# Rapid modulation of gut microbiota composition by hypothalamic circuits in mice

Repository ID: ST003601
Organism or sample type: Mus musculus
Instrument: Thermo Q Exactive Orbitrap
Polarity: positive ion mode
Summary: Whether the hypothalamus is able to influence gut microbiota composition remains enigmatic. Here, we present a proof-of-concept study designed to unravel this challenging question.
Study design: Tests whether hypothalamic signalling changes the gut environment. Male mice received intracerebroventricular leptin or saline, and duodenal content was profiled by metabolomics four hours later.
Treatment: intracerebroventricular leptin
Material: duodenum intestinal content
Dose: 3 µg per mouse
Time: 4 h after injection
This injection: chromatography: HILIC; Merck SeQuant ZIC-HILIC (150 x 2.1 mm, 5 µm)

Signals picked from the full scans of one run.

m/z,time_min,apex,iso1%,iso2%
79.0292,27.13,4.4e5,-,-
108.0681,27.18,5.8e5,-,-
82.0526,27.18,6.3e4,-,-
90.0549,27.24,1.4e6,-,-
107.9668,27.24,1.4e6,-,-
74.0964,27.24,1.2e6,-,-
116.0705,27.24,9.7e5,-,-
137.0457,27.24,9.2e5,-,-
83.0576,27.24,5.3e5,-,-
94.0525,27.24,4.9e5,-,-
165.9254,27.24,1.6e5,-,-
106.0457,27.24,1.3e5,-,-
249.8437,27.24,4.7e4,-,-
164.9672,27.24,4.0e4,-,-
66.0340,27.29,2.4e5,-,-
61.0399,27.34,2.6e5,-,-
81.0485,27.34,5.1e4,-,-
114.0625,27.39,6.8e4,-,-
110.0600,27.39,4.1e4,-,-
61.0399,27.50,2.5e5,-,-
90.0549,27.55,1.4e6,-,-
84.0807,27.55,1.2e6,-,-
74.0964,27.55,1.1e6,-,-
130.1590,27.55,7.4e5,-,-
60.0810,27.55,3.1e5,-,-
199.9752,27.55,3.0e5,-,-
101.0790,27.55,1.8e5,-,-
183.9887,27.55,7.2e4,-,-
425.3368,27.55,3.9e4,-,-
160.0967,27.55,3.2e4,-,-
114.0703,27.61,7.9e4,-,-
88.0757,27.77,5.3e5,-,-
76.0393,27.77,4.9e5,-,-
241.0016,27.77,1.7e5,-,-
108.0574,27.77,1.3e5,-,-
138.9953,27.77,8.2e4,-,-
114.0622,27.77,7.3e4,-,-
502.4979,27.77,5.9e4,-,-
61.0399,27.82,2.9e5,-,-
132.0767,27.82,2.5e5,-,-
81.0472,27.82,1.4e5,-,-
172.1079,27.87,3.1e4,-,-
83.0805,27.93,2.4e5,-,-
83.0562,27.93,1.7e5,-,-
114.0708,27.93,7.1e4,-,-
81.0496,27.93,3.1e4,-,-
116.0706,27.98,1.2e6,-,-
137.0457,27.98,9.8e5,-,-
94.0525,27.98,5.2e5,-,-
62.0603,27.98,2.9e5,-,-
81.0647,27.98,5.5e4,-,-
211.9518,27.98,5.2e4,-,-
200.1029,27.98,4.1e4,-,-
81.0259,27.98,3.8e4,-,-
409.3136,27.98,3.6e4,-,-
159.1127,27.98,3.3e4,-,-
130.0862,28.03,1.5e6,-,-
123.0552,28.03,6.0e5,-,-
60.0447,28.03,5.9e5,-,-
67.0418,28.03,4.2e5,6,-
60.0810,28.03,3.1e5,-,-
224.0115,28.03,1.7e5,-,-
180.9897,28.03,8.6e4,-,-
96.0574,28.03,6.1e4,-,-
400.3205,28.03,6.0e4,-,-
247.8468,28.03,5.0e4,-,-
140.0705,28.03,4.9e4,-,-
100.0505,28.03,4.3e4,-,-
533.3245,28.03,3.9e4,-,-
108.0682,28.08,6.0e5,-,-
83.0809,28.08,2.9e5,-,-
66.0340,28.08,2.3e5,-,-
503.5009,28.08,3.9e4,-,-
180.0217,28.08,3.7e4,-,-
104.0705,28.14,4.4e5,6,-
158.0924,28.19,4.2e4,-,-
96.0637,28.30,4.8e5,-,-
130.0862,28.35,1.7e6,-,-
108.0681,28.35,6.6e5,-,-
83.0403,28.35,2.8e5,-,-
215.9792,28.35,1.0e5,-,-
84.0442,28.35,7.8e4,-,-
308.8576,28.35,3.5e4,-,-
228.1340,28.35,3.4e4,-,-
135.0790,28.35,3.1e4,-,-
171.0762,28.41,4.0e4,-,-
406.2945,28.41,3.0e4,-,-
130.1591,28.51,5.3e5,-,-
174.9532,28.51,9.6e4,-,-
82.0527,28.51,8.6e4,-,-
83.0766,28.51,4.0e4,-,-
133.0317,28.51,3.1e4,-,-
116.0705,28.57,1.4e6,-,-
74.0964,28.57,9.6e5,-,-
96.0637,28.57,4.6e5,-,-
213.9827,28.57,3.6e5,-,-
61.0399,28.57,3.0e5,-,-
66.0340,28.57,2.4e5,-,-
114.0633,28.57,9.5e4,-,-
377.3239,28.57,9.0e4,-,-
95.0572,28.57,6.4e4,-,-
208.1192,28.57,5.4e4,-,-
191.9620,28.57,3.7e4,-,-
141.0480,28.57,3.6e4,-,-
217.9793,28.57,3.3e4,-,-
205.8622,28.57,3.3e4,-,-
89.5066,28.57,3.1e4,-,-
88.0392,28.62,7.2e5,-,-
172.9562,28.62,3.2e5,-,-
110.0200,28.62,2.8e5,-,-
230.9147,28.62,2.0e5,-,-
232.9115,28.62,1.4e5,-,-
85.0606,28.62,6.0e4,-,-
280.2631,28.62,5.8e4,-,-
786.5989,28.62,4.8e4,42,-
209.0920,28.62,4.7e4,-,-
191.8852,28.62,4.2e4,-,-
181.1334,28.62,3.8e4,-,-
304.2994,28.67,3.7e4,-,-
166.0724,28.67,3.2e4,-,-
83.0803,28.73,3.1e5,-,-
102.0913,28.78,9.3e5,6,-
60.0810,28.78,2.5e5,-,-
122.0600,28.78,7.5e4,-,-
127.0502,28.78,5.1e4,-,-
181.0719,28.78,3.7e4,-,-
134.0447,28.78,3.4e4,-,-
60.0447,28.83,7.9e5,-,-
66.0340,28.83,1.9e5,-,-
102.0662,28.83,7.9e4,-,-
81.0417,28.83,7.6e4,-,-
167.0815,28.83,4.6e4,-,-
204.0868,28.83,3.2e4,-,-
110.5218,28.83,3.1e4,-,-
72.0810,28.94,4.9e5,-,-
108.0681,29.05,6.0e5,-,-
256.2633,29.05,5.4e4,-,-
107.9668,29.10,7.6e5,-,-
130.0499,29.10,1.7e5,-,-
369.3511,29.10,5.6e4,-,-
189.8882,29.10,4.9e4,-,-
83.0437,29.10,4.0e4,-,-
81.0501,29.10,3.9e4,-,-
151.0587,29.10,3.7e4,-,-
355.2836,29.10,3.6e4,-,-
89.5067,29.10,3.4e4,-,-
83.0629,29.15,6.9e5,-,-
227.9561,29.21,9.0e4,-,-
61.0480,29.21,3.5e4,-,-
90.0549,29.26,1.5e6,-,-
64.0160,29.26,1.3e6,-,-
84.0574,29.26,9.7e5,-,-
72.0808,29.26,6.6e5,-,-
88.0757,29.26,4.6e5,5,-
67.0418,29.26,4.3e5,-,-
61.0399,29.26,4.2e5,-,-
85.0841,29.26,2.0e5,-,-
85.0671,29.26,1.0e5,-,-
758.5676,29.26,5.4e4,55,-
222.1346,29.26,4.2e4,-,-
263.0241,29.26,3.4e4,-,-
182.0923,29.26,3.3e4,-,-
246.8888,29.26,3.2e4,-,-
111.0202,29.31,3.1e4,-,-
60.0447,29.36,7.6e5,-,-
108.0682,29.42,5.6e5,-,-
83.0629,29.52,6.4e5,-,-
74.0964,29.58,8.5e5,-,-
62.0603,29.58,2.0e5,-,-
137.0457,29.63,6.6e5,-,-
88.0756,29.63,4.2e5,-,-
83.0808,29.74,2.0e5,-,-
114.0624,29.74,5.0e4,-,-
114.0701,29.74,4.2e4,-,-
90.0549,29.79,1.3e6,-,-
130.1590,29.79,6.5e5,-,-
83.0684,29.79,6.1e4,-,-
88.0757,29.85,5.0e5,-,-
81.0647,29.85,4.5e4,-,-
114.0620,29.85,4.0e4,-,-
74.0965,29.90,8.4e5,-,-
108.0682,29.90,6.4e5,-,-
66.0340,29.90,1.8e5,-,-
94.0525,30.01,4.4e5,-,-
79.9898,30.01,3.6e5,-,-
95.0629,30.06,4.0e4,-,-
116.0706,30.17,1.4e6,-,-
81.0258,30.17,4.7e4,-,-
83.0811,30.22,1.2e5,-,-
72.0808,30.27,6.6e5,-,-
79.9898,30.27,4.1e5,-,-
108.0574,30.27,9.7e4,-,-
114.0628,30.27,4.0e4,-,-
83.0806,30.33,1.9e5,-,-
108.0574,30.54,8.3e4,-,-
82.0526,30.54,6.8e4,-,-
72.0808,30.60,6.4e5,-,-
114.0619,30.60,3.7e4,-,-
61.0399,30.65,1.7e5,-,-
96.0573,30.65,5.2e4,-,-
83.0515,30.65,3.9e4,-,-
83.0805,30.71,1.7e5,-,-
60.0810,30.76,2.4e5,-,-
81.0425,30.76,1.1e5,-,-
114.0619,30.76,4.0e4,-,-
90.0549,30.82,1.3e6,-,-
74.0964,30.82,8.4e5,-,-
72.0808,30.82,6.1e5,-,-
137.0458,30.82,5.9e5,-,-
88.0757,30.82,4.7e5,-,-
83.0404,30.82,1.6e5,-,-
60.0447,30.87,3.1e5,-,-
146.9803,31.03,8.8e5,-,-
79.9898,31.03,3.9e5,-,-
83.0813,31.03,1.3e5,-,-
84.0443,31.03,8.8e4,-,-
96.0573,31.03,6.1e4,-,-
137.0821,31.03,3.6e4,-,-
60.0810,31.08,2.7e5,-,-
90.0549,31.14,1.3e6,-,-
88.0756,31.14,5.1e5,-,-
83.0408,31.14,1.2e5,-,-
81.0647,31.14,4.4e4,-,-
88.0393,31.19,1.0e6,-,-
94.0525,31.46,4.6e5,-,-
96.0573,31.46,5.9e4,-,-
81.0414,31.46,5.3e4,-,-
108.0681,31.51,6.0e5,-,-
83.0579,31.62,3.2e5,-,-
116.0706,31.68,1.4e6,-,-
84.0807,31.68,1.3e6,-,-
130.1590,31.68,1.0e6,-,-
88.0756,31.68,5.1e5,-,-
94.0525,31.68,4.7e5,-,-
123.0552,31.68,3.6e5,-,-
76.0393,31.68,3.0e5,-,-
66.0340,31.68,1.7e5,-,-
82.0526,31.68,7.4e4,-,-
72.0808,31.73,7.2e5,-,-
60.0810,31.73,2.7e5,-,-
83.0397,31.73,1.6e5,-,-
81.0424,31.73,1.1e5,-,-
108.0574,31.73,9.2e4,-,-
116.0706,31.95,1.4e6,-,-
108.0682,31.95,6.2e5,-,-
96.0636,31.95,4.2e5,-,-
83.0807,31.95,1.7e5,-,-
96.0573,31.95,5.8e4,-,-
66.0340,32.00,1.7e5,-,-
90.0549,32.16,1.3e6,-,-
146.9803,32.16,1.2e6,-,-
130.1590,32.16,1.2e6,-,-
88.0757,32.16,5.2e5,-,-
60.0447,32.16,3.6e5,-,-
76.0393,32.16,2.7e5,-,-
83.0809,32.16,1.5e5,-,-
66.0340,32.16,1.5e5,-,-
81.0648,32.16,4.3e4,-,-
84.0442,32.22,9.1e4,-,-
81.0259,32.27,3.5e4,-,-
114.0703,32.38,3.4e4,-,-
105.0423,32.49,1.1e6,-,-
66.0340,32.49,1.5e5,-,-
82.0526,32.49,6.9e4,-,-
79.9898,32.54,3.9e5,-,-
114.0622,32.54,3.6e4,-,-
84.0442,32.65,1.0e5,-,-
82.0481,32.76,7.3e5,-,-
88.0757,32.81,5.2e5,-,-
66.0340,32.81,1.8e5,-,-
84.0442,32.81,8.8e4,-,-
108.0682,32.87,6.4e5,-,-
